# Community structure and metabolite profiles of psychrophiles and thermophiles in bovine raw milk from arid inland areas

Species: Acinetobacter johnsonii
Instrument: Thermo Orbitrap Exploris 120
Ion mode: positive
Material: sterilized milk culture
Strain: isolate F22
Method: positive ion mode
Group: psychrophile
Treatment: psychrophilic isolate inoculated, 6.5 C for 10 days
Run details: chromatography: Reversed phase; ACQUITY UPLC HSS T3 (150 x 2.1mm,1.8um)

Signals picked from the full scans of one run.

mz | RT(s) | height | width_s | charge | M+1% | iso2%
212.054 | 394 | 1.6e5 | 3 | - | - | -
325.217 | 394 | 1.5e5 | 5 | - | - | -
487.093 | 394 | 1.3e5 | 2 | - | - | -
223.064 | 394 | 1.3e5 | 3 | - | - | -
273.079 | 394 | 1.2e5 | 3 | - | - | -
846.818 | 394 | 1.0e5 | 3 | - | - | -
628.501 | 394 | 8.8e4 | 2 | - | - | -
554.396 | 394 | 2.9e5 | 5 | - | - | -
539.720 | 394 | 2.4e5 | 6 | - | - | -
843.585 | 394 | 2.3e5 | 5 | - | - | -
447.101 | 394 | 1.8e5 | 3 | - | - | -
340.286 | 394 | 1.5e5 | 3 | - | - | -
536.439 | 394 | 1.1e5 | 3 | - | - | -
399.348 | 394 | 9.8e4 | 2 | - | - | -
230.248 | 394 | 7.9e4 | 1 | - | - | -
592.495 | 395 | 3.7e5 | 2 | 1 | 33 | -
557.699 | 395 | 1.7e5 | 7 | - | - | -
559.017 | 395 | 1.2e5 | 2 | - | - | -
281.248 | 395 | 9.1e4 | 4 | - | - | -
385.836 | 395 | 9.1e4 | 1 | - | - | -
824.552 | 395 | 1.7e5 | 6 | 2 | 71 | -
487.450 | 395 | 1.1e5 | 24 | - | - | -
436.284 | 395 | 1.0e5 | 1 | - | - | -
407.849 | 395 | 7.6e4 | 3 | - | - | -
556.047 | 395 | 3.6e5 | 6 | - | - | -
360.291 | 395 | 1.7e5 | 2 | - | - | -
306.280 | 395 | 1.6e5 | 3 | - | - | -
520.423 | 395 | 1.1e5 | 3 | - | - | -
548.386 | 395 | 8.4e4 | 3 | - | - | -
712.236 | 395 | 6.4e4 | 2 | - | - | -
660.492 | 396 | 2.2e5 | 3 | 1 | 39 | -
730.539 | 396 | 1.1e5 | 28 | - | - | -
349.275 | 396 | 8.8e4 | 2 | - | - | -
812.617 | 396 | 8.7e4 | 3 | - | - | -
824.051 | 396 | 2.1e5 | 6 | - | - | -
197.154 | 396 | 1.7e5 | 3 | - | - | -
102.128 | 396 | 1.0e5 | 13 | - | - | -
595.159 | 396 | 9.4e4 | 4 | - | - | -
717.446 | 396 | 1.1e5 | 6 | - | - | -
616.465 | 396 | 3.0e5 | 3 | 1 | 34 | -
556.382 | 396 | 1.5e5 | 5 | - | - | -
213.114 | 396 | 1.1e5 | 28 | - | - | -
522.359 | 396 | 1.0e5 | 1 | - | - | -
542.355 | 397 | 3.5e5 | 6 | 3 | 105 | -
742.539 | 397 | 1.1e5 | 5 | - | - | -
253.217 | 397 | 9.6e4 | 3 | - | - | -
424.365 | 397 | 6.7e4 | 3 | - | - | -
193.159 | 397 | 1.6e5 | 9 | - | - | -
301.076 | 397 | 1.2e5 | 17 | - | - | -
214.217 | 397 | 1.1e5 | 3 | - | - | -
621.421 | 397 | 1.1e5 | 3 | - | - | -
443.336 | 397 | 8.4e4 | 11 | - | - | -
355.071 | 397 | 8.3e4 | 3 | - | - | -
105.034 | 397 | 1.2e5 | 3 | - | - | -
180.990 | 397 | 1.1e5 | 2 | - | - | -
387.275 | 397 | 1.1e5 | 4 | - | - | -
535.029 | 397 | 7.9e4 | 2 | - | - | -
388.213 | 398 | 3.3e5 | 4 | - | - | -
262.144 | 398 | 2.4e5 | 3 | - | - | -
577.394 | 398 | 1.4e5 | 3 | - | - | -
521.140 | 398 | 1.4e5 | 18 | - | - | -
111.522 | 398 | 1.1e5 | 3 | - | - | -
469.315 | 398 | 9.5e4 | 3 | - | - | -
529.331 | 398 | 9.3e4 | 2 | - | - | -
496.422 | 398 | 9.0e4 | 8 | - | - | -
811.606 | 398 | 7.8e4 | 2 | - | - | -
533.368 | 398 | 1.8e5 | 2 | - | - | -
803.041 | 398 | 1.7e5 | 5 | - | - | -
360.182 | 398 | 1.3e5 | 3 | - | - | -
103.956 | 398 | 1.1e5 | 23 | - | - | -
546.490 | 398 | 1.1e5 | 4 | - | - | -
424.453 | 398 | 9.5e4 | 2 | - | - | -
527.031 | 398 | 1.7e5 | 3 | - | - | -
200.202 | 398 | 1.5e5 | 4 | - | - | -
602.930 | 398 | 1.1e5 | 2 | - | - | -
370.333 | 398 | 1.1e5 | 5 | - | - | -
553.439 | 398 | 9.3e4 | 5 | - | - | -
257.268 | 398 | 9.3e4 | 2 | - | - | -
912.765 | 398 | 8.4e4 | 2 | - | - | -
613.390 | 398 | 2.0e5 | 7 | - | - | -
687.481 | 399 | 3.9e5 | 2 | - | - | -
524.710 | 399 | 3.9e5 | 6 | - | - | -
489.341 | 399 | 1.9e5 | 4 | - | - | -
710.558 | 399 | 1.6e5 | 3 | - | - | -
468.391 | 399 | 1.5e5 | 5 | - | - | -
783.003 | 399 | 1.3e5 | 2 | - | - | -
878.701 | 399 | 8.7e4 | 2 | - | - | -
529.666 | 399 | 8.5e4 | 4 | - | - | -
349.275 | 399 | 8.4e4 | 2 | - | - | -
437.379 | 399 | 7.8e4 | 4 | - | - | -
163.112 | 399 | 1.5e5 | 2 | - | - | -
320.257 | 399 | 1.1e5 | 2 | - | - | -
333.237 | 399 | 9.4e4 | 3 | - | - | -
101.731 | 399 | 9.1e4 | 3 | - | - | -
771.516 | 399 | 8.6e4 | 3 | - | - | -
258.244 | 399 | 3.7e5 | 8 | - | - | -
396.421 | 399 | 3.7e5 | 3 | - | - | -
526.697 | 399 | 2.8e5 | 5 | - | - | -
392.315 | 399 | 1.6e5 | 6 | - | - | -
597.396 | 399 | 1.1e5 | 5 | - | - | -
445.315 | 400 | 3.2e5 | 3 | - | - | -
394.330 | 400 | 2.9e5 | 3 | - | - | -
667.354 | 400 | 2.1e5 | 6 | - | - | -
559.519 | 400 | 1.8e5 | 28 | - | - | -
525.045 | 400 | 1.6e5 | 7 | - | - | -
851.818 | 400 | 1.2e5 | 3 | - | - | -
352.307 | 400 | 1.2e5 | 3 | - | - | -
891.566 | 400 | 1.1e5 | 2 | - | - | -
950.576 | 400 | 9.2e4 | 2 | - | - | -
372.349 | 400 | 3.6e5 | 2 | - | - | -
396.333 | 400 | 3.1e5 | 3 | - | - | -
512.021 | 400 | 2.4e5 | 5 | - | - | -
520.141 | 400 | 2.3e5 | 32 | - | - | -
313.236 | 400 | 2.2e5 | 4 | - | - | -
738.508 | 400 | 1.6e5 | 6 | - | - | -
538.145 | 400 | 1.5e5 | 5 | - | - | -
291.254 | 400 | 1.0e5 | 2 | - | - | -
628.502 | 400 | 7.2e4 | 2 | - | - | -
348.291 | 400 | 3.5e5 | 3 | - | - | -
425.197 | 400 | 1.0e5 | 1 | - | - | -
384.385 | 400 | 1.2e5 | 5 | - | - | -
658.512 | 400 | 1.1e5 | 15 | - | - | -
401.289 | 401 | 3.7e5 | 4 | 1 | 27 | -
357.263 | 401 | 3.1e5 | 3 | - | - | -
513.338 | 401 | 2.8e5 | 5 | 3 | 63 | -
528.348 | 401 | 2.0e5 | 5 | - | - | -
757.038 | 401 | 1.8e5 | 5 | - | - | -
335.280 | 401 | 1.7e5 | 3 | - | - | -
372.312 | 401 | 1.5e5 | 3 | - | - | -
342.374 | 401 | 1.3e5 | 9 | - | - | -
712.236 | 401 | 1.1e5 | 4 | - | - | -
747.523 | 401 | 9.1e4 | 3 | - | - | -
382.442 | 401 | 2.0e5 | 9 | - | - | -
764.523 | 401 | 2.0e5 | 20 | - | - | -
863.225 | 401 | 1.7e5 | 1 | - | - | -
302.270 | 401 | 1.5e5 | 7 | - | - | -
760.223 | 401 | 1.5e5 | 3 | - | - | -
668.355 | 401 | 1.3e5 | 3 | - | - | -
424.365 | 401 | 1.3e5 | 5 | - | - | -
926.710 | 401 | 1.2e5 | 3 | - | - | -
540.537 | 401 | 9.9e4 | 3 | - | - | -
849.435 | 401 | 9.6e4 | 3 | - | - | -
850.223 | 401 | 1.5e5 | 3 | - | - | -
215.126 | 401 | 1.0e5 | 12 | - | - | -
330.301 | 401 | 1.0e5 | 3 | - | - | -
759.517 | 402 | 1.7e5 | 4 | - | - | -
496.677 | 402 | 1.6e5 | 3 | - | - | -
502.346 | 402 | 1.4e5 | 5 | - | - | -
354.411 | 402 | 1.4e5 | 6 | - | - | -
787.539 | 402 | 1.3e5 | 7 | - | - | -
803.597 | 402 | 1.1e5 | 2 | - | - | -
513.004 | 402 | 2.9e5 | 6 | - | - | -
521.118 | 402 | 2.3e5 | 12 | - | - | -
760.487 | 402 | 2.2e5 | 7 | - | - | -
850.825 | 402 | 2.1e5 | 5 | - | - | -
409.202 | 402 | 2.0e5 | 3 | - | - | -
381.207 | 402 | 1.8e5 | 1 | - | - | -
349.274 | 402 | 1.3e5 | 2 | - | - | -
487.450 | 402 | 1.2e5 | 9 | - | - | -
137.108 | 402 | 8.3e4 | 2 | - | - | -
255.233 | 402 | 1.6e5 | 3 | - | - | -
297.243 | 402 | 1.4e5 | 6 | - | - | -
614.185 | 402 | 1.3e5 | 2 | - | - | -
843.814 | 402 | 1.2e5 | 2 | - | - | -
479.270 | 402 | 2.0e5 | 5 | - | - | -
363.699 | 402 | 2.0e5 | 7 | - | - | -
662.503 | 402 | 1.9e5 | 11 | - | - | -
954.546 | 402 | 1.9e5 | 24 | - | - | -
230.141 | 402 | 1.5e5 | 14 | - | - | -
522.120 | 402 | 1.3e5 | 5 | - | - | -
498.663 | 403 | 1.7e5 | 4 | - | - | -
399.349 | 403 | 1.6e5 | 7 | - | - | -
383.710 | 403 | 1.1e5 | 5 | - | - | -
551.300 | 403 | 3.6e5 | 3 | 1 | 46 | -
298.275 | 403 | 3.3e5 | 4 | - | - | -
760.990 | 403 | 1.9e5 | 6 | - | - | -
376.706 | 403 | 1.3e5 | 3 | - | - | -
487.362 | 403 | 1.0e5 | 2 | - | - | -
401.221 | 403 | 8.1e4 | 3 | - | - | -
223.064 | 403 | 1.9e5 | 2 | - | - | -
111.519 | 403 | 1.6e5 | 5 | - | - | -
458.292 | 403 | 1.4e5 | 4 | - | - | -
186.982 | 403 | 1.2e5 | 3 | - | - | -
702.508 | 403 | 1.1e5 | 5 | - | - | -
299.063 | 403 | 9.9e4 | 1 | - | - | -
371.102 | 404 | 2.8e5 | 4 | - | - | -
738.474 | 404 | 2.8e5 | 7 | 2 | 112 | -
740.524 | 404 | 1.7e5 | 7 | - | - | -
404.265 | 404 | 1.4e5 | 2 | - | - | -
767.631 | 404 | 1.4e5 | 4 | - | - | -
909.546 | 404 | 1.3e5 | 6 | - | - | -
921.745 | 404 | 1.2e5 | 8 | - | - | -
912.765 | 404 | 1.1e5 | 5 | - | - | -
817.655 | 404 | 1.1e5 | 3 | - | - | -
297.083 | 404 | 2.9e5 | 2 | - | - | -
129.019 | 404 | 2.5e5 | 2 | - | - | -
409.384 | 404 | 2.3e5 | 43 | - | - | -
498.328 | 404 | 2.2e5 | 5 | - | - | -
389.113 | 404 | 2.0e5 | 2 | - | - | -
917.721 | 404 | 1.5e5 | 12 | - | - | -
123.092 | 404 | 1.4e5 | 13 | - | - | -
844.688 | 404 | 1.3e5 | 3 | - | - | -
111.969 | 404 | 1.0e5 | 2 | - | - | -
342.374 | 404 | 9.3e4 | 3 | - | - | -
699.493 | 404 | 3.7e5 | 49 | - | - | -
100.174 | 404 | 3.4e5 | 10 | - | - | -
554.516 | 404 | 2.9e5 | 19 | - | - | -
376.322 | 404 | 2.4e5 | 2 | - | - | -
713.012 | 404 | 2.3e5 | 6 | - | - | -
352.250 | 404 | 2.1e5 | 4 | - | - | -
725.005 | 404 | 1.5e5 | 5 | 2 | 95 | -
703.496 | 404 | 1.4e5 | 1 | - | - | -
800.619 | 404 | 1.2e5 | 2 | - | - | -
935.510 | 404 | 1.2e5 | 1 | - | - | -
480.515 | 404 | 1.1e5 | 2 | - | - | -
600.509 | 404 | 3.3e5 | 49 | - | - | -
728.568 | 404 | 3.0e5 | 12 | 1 | 39 | -
172.957 | 404 | 2.5e5 | 19 | - | - | -
852.016 | 404 | 2.4e5 | 2 | - | - | -
647.458 | 404 | 2.2e5 | 4 | - | - | -
235.206 | 404 | 2.0e5 | 37 | - | - | -
177.164 | 404 | 1.9e5 | 3 | - | - | -
737.502 | 404 | 1.9e5 | 5 | - | - | -
781.764 | 404 | 1.8e5 | 4 | - | - | -
851.022 | 404 | 1.7e5 | 6 | - | - | -
468.391 | 404 | 1.7e5 | 2 | - | - | -
832.408 | 404 | 1.4e5 | 2 | - | - | -
215.126 | 404 | 1.3e5 | 3 | - | - | -
544.342 | 404 | 1.2e5 | 2 | - | - | -
377.325 | 404 | 1.2e5 | 2 | - | - | -
396.372 | 404 | 1.1e5 | 4 | - | - | -
155.994 | 404 | 1.0e5 | 5 | - | - | -
546.490 | 405 | 1.8e5 | 16 | - | - | -
843.615 | 405 | 1.3e5 | 3 | - | - | -
926.712 | 405 | 1.3e5 | 1 | - | - | -
863.816 | 405 | 1.1e5 | 2 | - | - | -
689.201 | 405 | 1.1e5 | 1 | - | - | -
248.148 | 405 | 3.4e5 | 6 | - | - | -
847.221 | 405 | 2.3e5 | 8 | - | - | -
691.512 | 405 | 3.5e5 | 11 | - | - | -
539.166 | 405 | 2.4e5 | 23 | - | - | -
702.996 | 405 | 1.9e5 | 5 | - | - | -
535.857 | 406 | 1.8e5 | 2 | - | - | -
346.275 | 406 | 2.8e5 | 2 | - | - | -
862.825 | 406 | 1.9e5 | 4 | - | - | -
206.167 | 406 | 1.9e5 | 2 | - | - | -
704.523 | 406 | 1.6e5 | 9 | - | - | -
188.001 | 406 | 1.6e5 | 3 | - | - | -
387.254 | 406 | 1.2e5 | 5 | - | - | -
369.394 | 406 | 9.6e4 | 2 | - | - | -
674.484 | 406 | 4.0e5 | 50 | - | - | -
330.301 | 406 | 2.3e5 | 3 | - | - | -
721.474 | 406 | 1.8e5 | 22 | - | - | -
111.521 | 406 | 1.8e5 | 8 | - | - | -
814.635 | 406 | 1.7e5 | 20 | - | - | -
371.223 | 406 | 1.7e5 | 2 | - | - | -
302.270 | 406 | 1.6e5 | 2 | - | - | -
816.703 | 406 | 1.6e5 | 9 | - | - | -
262.181 | 406 | 1.6e5 | 18 | - | - | -
676.497 | 406 | 1.4e5 | 5 | - | - | -
509.587 | 406 | 1.1e5 | 10 | - | - | -
152.007 | 406 | 3.8e5 | 3 | - | - | -
590.375 | 406 | 2.3e5 | 2 | - | - | -
502.274 | 406 | 1.6e5 | 2 | - | - | -
515.281 | 406 | 1.5e5 | 2 | - | - | -
935.511 | 406 | 1.1e5 | 2 | - | - | -
706.634 | 406 | 9.6e4 | 3 | - | - | -
274.053 | 407 | 3.6e5 | 3 | - | - | -
190.050 | 407 | 2.8e5 | 3 | - | - | -
445.196 | 407 | 2.8e5 | 2 | - | - | -
269.248 | 407 | 2.6e5 | 4 | - | - | -
280.264 | 407 | 2.1e5 | 3 | - | - | -
209.070 | 407 | 2.1e5 | 2 | - | - | -
518.781 | 407 | 2.0e5 | 3 | - | - | -
121.029 | 407 | 1.9e5 | 2 | - | - | -
223.097 | 407 | 1.7e5 | 2 | - | - | -
387.275 | 407 | 1.6e5 | 9 | - | - | -
379.085 | 407 | 1.5e5 | 3 | - | - | -
824.655 | 407 | 1.3e5 | 6 | - | - | -
270.244 | 407 | 1.2e5 | 2 | - | - | -
261.981 | 407 | 3.9e5 | 3 | - | - | -
303.007 | 407 | 3.4e5 | 3 | - | - | -
789.620 | 407 | 3.3e5 | 62 | - | - | -
654.605 | 407 | 3.0e5 | 29 | 1 | 43 | -
398.387 | 407 | 2.9e5 | 27 | - | - | -
228.583 | 407 | 2.8e5 | 4 | - | - | -
725.386 | 407 | 2.4e5 | 8 | - | - | -
847.019 | 407 | 2.3e5 | 3 | - | - | -
744.555 | 407 | 2.1e5 | 27 | 1 | 61 | -
703.505 | 407 | 2.1e5 | 4 | - | - | -
718.537 | 407 | 2.0e5 | 13 | - | - | -
420.088 | 407 | 2.0e5 | 3 | - | - | -
340.395 | 407 | 2.0e5 | 15 | - | - | -
346.198 | 407 | 2.0e5 | 3 | - | - | -
305.622 | 407 | 1.9e5 | 1 | - | - | -
685.920 | 407 | 1.8e5 | 1 | - | - | -
320.257 | 407 | 1.7e5 | 6 | - | - | -
908.634 | 407 | 1.7e5 | 10 | - | - | -
728.472 | 407 | 1.6e5 | 3 | - | - | -
640.625 | 407 | 1.4e5 | 3 | - | - | -
291.231 | 407 | 1.3e5 | 3 | - | - | -
847.420 | 407 | 1.1e5 | 3 | - | - | -
675.496 | 407 | 2.7e5 | 45 | - | - | -
230.141 | 407 | 1.7e5 | 7 | - | - | -
207.018 | 407 | 1.7e5 | 3 | - | - | -
709.481 | 407 | 1.3e5 | 5 | - | - | -
301.142 | 408 | 2.0e5 | 4 | - | - | -
700.646 | 408 | 1.2e5 | 8 | - | - | -
130.050 | 408 | 1.1e5 | 2 | - | - | -
609.342 | 408 | 3.2e5 | 2 | - | - | -
497.506 | 408 | 2.5e5 | 7 | - | - | -
114.066 | 408 | 1.8e5 | 19 | - | - | -
589.521 | 408 | 1.8e5 | 7 | - | - | -
373.761 | 408 | 1.8e5 | 15 | - | - | -
489.315 | 408 | 1.6e5 | 8 | - | - | -
862.626 | 408 | 1.4e5 | 3 | - | - | -
787.606 | 408 | 3.3e5 | 26 | - | - | -
111.522 | 408 | 3.1e5 | 3 | - | - | -
100.285 | 408 | 2.7e5 | 31 | - | - | -
200.552 | 408 | 2.1e5 | 3 | - | - | -
690.998 | 408 | 1.9e5 | 6 | - | - | -
742.538 | 408 | 1.8e5 | 11 | - | - | -
104.107 | 408 | 1.8e5 | 15 | - | - | -
844.015 | 408 | 1.6e5 | 1 | - | - | -
341.362 | 408 | 1.6e5 | 11 | - | - | -
239.150 | 408 | 1.6e5 | 13 | - | - | -
863.622 | 408 | 1.5e5 | 4 | - | - | -
847.813 | 408 | 2.0e5 | 2 | - | - | -
383.368 | 408 | 1.7e5 | 9 | - | - | -
832.607 | 408 | 1.6e5 | 3 | - | - | -
659.471 | 409 | 2.3e5 | 6 | - | - | -
850.222 | 409 | 1.5e5 | 5 | - | - | -
137.988 | 409 | 1.4e5 | 6 | - | - | -
376.205 | 409 | 2.8e5 | 9 | 2 | 65 | -
784.581 | 409 | 2.5e5 | 39 | - | - | -
219.175 | 409 | 2.1e5 | 2 | - | - | -
816.652 | 409 | 2.0e5 | 28 | 1 | 57 | -
130.534 | 409 | 2.0e5 | 17 | - | - | -
751.403 | 409 | 1.9e5 | 10 | - | - | -
680.981 | 409 | 1.8e5 | 4 | - | - | -
810.602 | 409 | 1.8e5 | 11 | - | - | -
213.114 | 409 | 1.6e5 | 2 | - | - | -
702.505 | 409 | 1.3e5 | 5 | - | - | -
950.575 | 409 | 1.1e5 | 2 | - | - | -
760.586 | 409 | 3.3e5 | 60 | - | - | -
181.989 | 409 | 2.0e5 | 3 | - | - | -
339.209 | 409 | 1.5e5 | 2 | - | - | -
445.369 | 409 | 1.5e5 | 14 | - | - | -
584.475 | 409 | 1.2e5 | 7 | - | - | -
144.986 | 409 | 1.1e5 | 3 | - | - | -
616.501 | 409 | 1.1e5 | 3 | - | - | -
715.430 | 409 | 1.0e5 | 2 | - | - | -
768.558 | 410 | 2.4e5 | 10 | - | - | -
111.969 | 410 | 1.5e5 | 5 | - | - | -
683.640 | 410 | 1.3e5 | 4 | - | - | -
124.093 | 410 | 1.1e5 | 3 | - | - | -
601.518 | 410 | 1.5e5 | 8 | - | - | -
658.476 | 410 | 1.2e5 | 2 | - | - | -
343.150 | 410 | 2.3e5 | 3 | - | - | -
782.756 | 410 | 1.8e5 | 3 | - | - | -
891.564 | 410 | 1.6e5 | 1 | - | - | -
163.039 | 410 | 1.3e5 | 3 | - | - | -
399.267 | 410 | 3.7e5 | 5 | - | - | -
415.359 | 410 | 3.2e5 | 11 | - | - | -
658.968 | 410 | 2.9e5 | 4 | - | - | -
321.168 | 410 | 2.8e5 | 3 | - | - | -
262.254 | 410 | 2.0e5 | 7 | - | - | -
835.611 | 410 | 1.8e5 | 2 | - | - | -
777.368 | 410 | 1.2e5 | 2 | - | - | -
326.198 | 411 | 2.3e5 | 1 | - | - | -
180.990 | 411 | 2.2e5 | 14 | - | - | -
862.233 | 411 | 1.7e5 | 2 | - | - | -
691.541 | 411 | 1.4e5 | 4 | - | - | -
111.522 | 411 | 1.9e5 | 2 | - | - | -
186.982 | 411 | 1.1e5 | 3 | - | - | -
843.614 | 411 | 2.3e5 | 2 | - | - | -
852.807 | 411 | 1.9e5 | 2 | - | - | -
155.994 | 411 | 1.5e5 | 1 | - | - | -
387.254 | 411 | 1.2e5 | 3 | - | - | -
349.275 | 412 | 3.0e5 | 6 | - | - | -
686.658 | 412 | 2.4e5 | 18 | - | - | -
862.631 | 412 | 2.0e5 | 2 | - | - | -
382.442 | 412 | 2.0e5 | 4 | - | - | -
800.619 | 412 | 1.1e5 | 2 | - | - | -
578.524 | 412 | 3.0e5 | 20 | - | - | -
363.698 | 412 | 2.2e5 | 13 | - | - | -
421.250 | 412 | 2.0e5 | 5 | - | - | -
926.710 | 412 | 1.8e5 | 11 | 1 | 82 | -
553.324 | 412 | 1.7e5 | 4 | - | - | -
438.381 | 412 | 1.7e5 | 14 | - | - | -
790.630 | 412 | 1.6e5 | 32 | - | - | -
644.496 | 412 | 1.3e5 | 3 | - | - | -
746.569 | 412 | 1.2e5 | 3 | - | - | -
713.520 | 412 | 3.0e5 | 6 | - | - | -
355.228 | 412 | 2.5e5 | 2 | - | - | -
343.212 | 412 | 2.3e5 | 2 | - | - | -
636.954 | 412 | 2.1e5 | 5 | - | - | -
365.195 | 412 | 1.7e5 | 2 | - | - | -
553.439 | 412 | 1.5e5 | 8 | - | - | -
950.575 | 412 | 1.3e5 | 2 | - | - | -
